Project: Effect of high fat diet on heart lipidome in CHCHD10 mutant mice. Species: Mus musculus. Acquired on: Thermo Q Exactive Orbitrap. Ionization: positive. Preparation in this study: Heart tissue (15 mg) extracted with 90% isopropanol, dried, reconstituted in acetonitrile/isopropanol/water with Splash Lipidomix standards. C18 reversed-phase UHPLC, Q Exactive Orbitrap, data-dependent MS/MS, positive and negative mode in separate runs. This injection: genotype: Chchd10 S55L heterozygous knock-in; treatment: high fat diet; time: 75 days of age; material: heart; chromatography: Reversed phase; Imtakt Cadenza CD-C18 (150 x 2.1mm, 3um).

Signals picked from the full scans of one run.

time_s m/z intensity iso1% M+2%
115 370.0518 5.1e5 - -
115 408.9918 4.2e5 - -
115 283.0186 3.8e5 - -
115 364.0532 3.4e5 - -
115 401.1138 3.3e5 - -
115 395.1688 3.0e5 - -
115 393.0178 2.6e5 - -
116 433.1431 2.0e6 - -
116 449.1170 1.3e6 - -
116 274.8729 7.2e5 - -
116 265.2119 6.7e5 - -
116 345.0656 6.7e5 - -
116 443.0623 6.5e5 - -
116 286.1048 6.5e5 - -
116 258.8991 6.4e5 - -
116 264.8441 5.7e5 - -
116 386.0257 4.7e5 - -
116 307.2224 4.1e5 - -
116 357.1743 3.8e5 - -
116 323.2173 3.7e5 - -
116 270.1309 3.6e5 - -
116 408.0078 3.3e5 - -
116 320.9746 3.2e5 - -
116 270.0639 2.7e5 - -
116 574.1311 2.5e5 - -
116 453.1227 2.4e5 - -
117 285.1278 4.1e6 9 -
117 416.1972 1.3e6 13 -
117 448.0982 1.2e6 - -
117 307.1097 1.0e6 - -
117 432.1244 9.9e5 6 -
117 438.1793 9.5e5 - -
117 323.0837 9.5e5 - -
117 332.2539 8.6e5 - -
117 269.9208 6.6e5 - -
117 259.8921 6.0e5 - -
117 337.9081 5.9e5 - -
117 275.8659 5.7e5 29 47
117 315.1636 5.5e5 - -
117 365.1051 5.5e5 - -
117 469.0959 5.3e5 14 -
117 454.1533 5.3e5 - -
117 327.8794 4.8e5 - -
117 321.9343 4.7e5 - -
117 306.1881 4.3e5 - -
117 333.8246 4.2e5 - -
117 343.8534 4.1e5 - -
117 408.9240 4.1e5 - -
117 412.9433 3.9e5 - -
117 353.8821 3.8e5 - -
117 251.1363 3.8e5 - -
117 547.2669 3.5e5 - -
117 311.9054 3.5e5 - -
117 427.9430 3.4e5 - -
117 317.8509 3.4e5 - -
117 381.0781 3.2e5 - -
117 335.8217 3.2e5 - -
117 365.2278 3.1e5 - -
117 411.1612 3.1e5 - -
117 330.0726 3.0e5 - -
117 392.9117 2.7e5 - -
117 480.8209 2.7e5 - -
117 275.9757 2.6e5 - -
117 296.0197 2.6e5 - -
118 348.9299 4.9e6 - -
118 332.9559 3.3e6 - -
118 495.9265 2.0e6 - -
118 317.0289 1.8e6 - -
118 267.1103 1.4e6 9 -
118 354.9845 1.2e6 - -
118 479.9526 1.2e6 - -
118 339.0110 1.1e6 - -
118 422.8622 9.4e5 - -
118 316.9821 9.4e5 - -
118 406.8885 9.2e5 - -
118 301.0550 8.9e5 - -
118 350.9269 8.5e5 - -
118 354.0104 7.6e5 - -
118 333.0026 7.6e5 - -
118 369.9844 7.5e5 - -
118 271.1373 6.7e5 - -
118 479.9993 6.3e5 - -
118 392.9497 6.3e5 - -
118 513.8975 6.2e5 - -
118 432.1712 6.0e5 - -
118 497.9235 5.8e5 - -
118 321.2015 5.6e5 - -
118 424.8591 5.1e5 - -
118 370.9584 5.0e5 - -
118 516.9811 5.0e5 - -
118 334.9523 4.9e5 - -
118 285.8947 4.6e5 - -
118 390.9143 4.5e5 - -
118 408.8856 4.5e5 - -
118 321.8923 4.1e5 - -
118 370.9686 4.1e5 - -
118 338.0385 4.0e5 - -
118 354.9945 3.9e5 - -
118 385.9583 3.9e5 - -
118 292.1974 3.9e5 - -
